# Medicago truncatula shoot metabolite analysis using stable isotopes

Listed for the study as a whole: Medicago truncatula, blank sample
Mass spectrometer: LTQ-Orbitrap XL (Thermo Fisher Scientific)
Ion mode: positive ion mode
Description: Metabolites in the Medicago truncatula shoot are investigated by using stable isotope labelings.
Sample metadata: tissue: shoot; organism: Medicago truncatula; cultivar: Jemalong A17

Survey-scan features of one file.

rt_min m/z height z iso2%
44.56 542.415 3.6e5 - -
44.56 544.421 3.3e5 1 14
44.56 540.408 3.0e5 - -
44.56 539.405 2.6e5 - -
44.56 538.401 2.0e5 - -
44.68 766.561 1.4e5 - -
44.74 760.576 5.6e5 - -
44.76 551.504 2.1e5 - -
44.79 835.535 3.6e5 - -
44.79 577.520 2.9e5 - -
44.79 780.553 1.8e5 1 -
44.94 616.464 1.2e5 1 -
45.02 575.505 2.4e5 - -
45.02 689.522 1.2e5 - -
45.05 578.524 1.2e5 - -
45.11 697.482 4.3e5 - -
45.11 572.438 1.9e5 1 -
45.17 365.269 1.3e5 1 16
45.25 528.412 2.4e5 1 -
45.28 568.458 3.4e5 1 6
45.43 484.386 2.4e5 1 -
45.48 235.170 1.3e5 1 -
45.54 814.668 1.3e5 - -
45.57 440.359 2.1e5 1 -
45.57 468.391 2.1e5 1 -
45.60 341.317 1.3e5 1 -
45.71 424.364 2.3e5 1 -
45.73 711.497 2.1e5 - -
45.73 396.333 1.4e5 1 -
45.84 380.338 2.6e5 1 -
45.89 820.607 1.6e5 - -
45.89 821.611 1.4e5 1 44
45.89 818.602 1.3e5 - -
45.92 336.312 2.1e5 1 -
45.92 819.605 1.5e5 - -
45.95 316.285 1.4e5 1 -
46.03 804.553 1.3e5 1 -
46.19 542.415 1.6e5 - -
46.19 541.411 1.5e5 - -
46.22 544.421 1.4e5 - -
46.24 714.508 1.5e5 - -
46.24 540.408 1.2e5 - -
46.24 539.405 1.2e5 - -
46.27 673.482 2.4e5 - -
46.27 698.485 1.9e5 - -
46.27 749.671 1.8e5 - -
46.27 543.418 1.7e5 - -
46.33 747.664 1.8e5 - -
46.35 746.661 1.5e5 - -
46.41 748.667 2.1e5 - -
46.41 750.674 1.5e5 1 -
46.41 816.659 1.2e5 1 17
46.43 550.281 2.8e5 1 -
46.43 599.505 1.2e5 - -
46.86 352.316 1.4e5 - -
46.86 1007.733 1.2e5 1 -
46.89 999.707 2.9e5 - -
46.92 1003.720 4.9e5 1 67
46.92 785.591 3.6e5 - -
46.92 991.741 2.9e5 - -
46.92 980.735 2.4e5 1 91
46.92 979.731 2.0e5 - -
46.94 812.661 5.6e5 - -
46.94 811.658 4.6e5 - -
46.94 1000.710 3.6e5 - -
46.94 810.655 3.4e5 - -
46.94 809.651 2.7e5 - -
46.94 760.591 2.0e5 - -
46.94 797.661 1.8e5 1 -
46.94 757.559 1.4e5 - -
46.94 807.644 1.3e5 - -
46.94 629.587 1.2e5 - -
46.94 636.561 1.2e5 - -
46.97 814.668 6.0e5 1 64
46.97 813.664 5.8e5 - -
46.97 993.748 5.3e5 - -
46.97 1002.717 4.6e5 - -
46.97 1001.713 4.2e5 - -
46.97 992.744 4.0e5 - -
46.97 795.654 2.2e5 - -
46.97 978.728 1.8e5 - -
46.97 997.700 1.6e5 - -
46.97 1025.792 1.6e5 - -
46.97 637.565 1.5e5 - -
46.97 1023.785 1.4e5 - -
46.97 977.725 1.3e5 - -
47.00 639.571 2.8e5 - -
47.00 1006.730 2.1e5 - -
47.00 990.738 1.9e5 - -
47.00 1026.796 1.7e5 1 68
47.00 1024.789 1.5e5 - -
47.00 627.581 1.3e5 - -
47.03 792.644 1.3e5 - -
47.05 784.589 6.0e5 - -
47.05 640.575 4.0e5 - -
47.05 796.657 2.1e5 - -
47.05 794.651 2.0e5 - -
47.05 989.734 1.4e5 - -
47.11 641.578 6.2e5 - -
47.11 651.611 2.0e5 1 -
47.11 353.319 1.6e5 - -
47.11 628.584 1.3e5 - -
47.13 756.555 3.0e5 - -
47.13 638.568 2.0e5 - -
47.13 808.648 1.9e5 - -
47.13 793.647 1.5e5 - -
47.13 761.592 1.3e5 - -
47.13 354.322 1.3e5 - -
47.16 998.703 2.2e5 - -
47.19 814.634 1.4e5 - -
47.38 279.160 2.8e5 1 -
47.38 305.172 1.2e5 1 -
47.70 810.637 1.4e5 1 -
47.73 809.634 1.4e5 - -
47.73 808.630 1.2e5 - -
47.85 780.553 1.3e5 - -
48.18 654.350 1.6e5 1 -
48.31 514.245 2.3e5 1 -
48.31 519.200 2.2e5 1 -
48.31 497.218 1.3e5 1 -
48.40 226.159 5.8e5 1 -
48.46 665.531 1.5e5 - -
48.49 327.272 3.0e5 - -
48.49 674.318 2.7e5 1 7
48.49 664.528 1.4e5 - -
48.49 666.535 1.3e5 - -
48.74 866.624 1.2e5 1 60
48.74 826.631 1.2e5 1 64
48.86 391.285 3.1e5 - -
49.05 978.725 2.6e5 - -
49.05 979.729 2.5e5 - -
49.05 625.614 2.2e5 1 -
49.05 969.757 1.7e5 - -
49.09 975.776 4.7e5 - -
49.09 975.715 1.4e5 - -
49.09 789.674 1.4e5 - -
49.09 791.680 1.2e5 1 -
49.09 788.670 1.2e5 - -
49.12 622.603 3.9e5 - -
49.12 619.593 1.9e5 - -
49.18 971.763 3.4e5 - -
49.21 623.607 4.2e5 - -
49.21 624.610 3.3e5 - -
49.21 621.600 3.3e5 - -
49.21 620.597 2.6e5 - -
49.21 618.590 1.2e5 - -
49.24 974.773 5.2e5 - -
49.24 973.770 5.0e5 - -
49.24 972.767 4.2e5 - -
49.24 976.780 3.7e5 1 33
49.24 970.760 2.6e5 - -
49.24 980.732 2.3e5 1 53
49.24 977.722 2.3e5 - -
49.24 976.719 1.8e5 - -
49.24 790.677 1.4e5 - -
49.40 489.228 3.6e5 1 -
49.40 506.255 3.1e5 1 -
49.40 718.629 1.4e5 - -
49.43 719.632 1.5e5 - -
49.43 720.636 1.5e5 1 42
49.43 717.625 1.3e5 - -
49.62 560.387 1.4e5 1 -
49.62 504.325 1.2e5 - -
49.65 534.363 1.3e5 - -
49.68 487.298 1.4e5 1 -
49.81 674.318 2.2e5 1 -
50.07 834.713 6.1e5 1 46
50.07 648.610 3.5e5 - -
50.07 649.614 3.4e5 - -
50.07 829.697 3.2e5 - -
50.07 837.662 2.7e5 - -
50.07 839.669 2.6e5 1 -
50.07 645.600 1.7e5 - -
50.07 834.652 1.3e5 - -
50.10 838.665 2.9e5 - -
50.10 861.742 1.6e5 1 -
50.10 859.735 1.5e5 - -
50.10 582.594 1.5e5 1 -
50.13 831.703 6.0e5 - -
50.13 830.700 4.9e5 - -
50.13 647.607 3.0e5 - -
50.13 650.617 2.9e5 1 34
50.13 836.659 2.6e5 - -
50.13 828.694 2.2e5 - -
50.13 646.604 2.2e5 - -
50.13 835.656 2.1e5 - -
50.13 702.215 1.7e5 1 29
50.13 860.738 1.7e5 - -
50.13 827.690 1.5e5 - -
50.17 837.724 1.2e5 1 -
50.47 537.536 1.2e5 - -
50.50 124.087 1.5e5 - -
50.73 714.508 2.0e5 1 9
50.95 640.403 6.1e5 1 12
50.95 635.387 5.8e5 - -
50.95 634.383 4.0e5 - -
50.95 633.380 2.9e5 - -
50.95 632.377 1.9e5 - -
50.95 631.373 1.3e5 - -
50.98 772.595 3.3e5 1 18
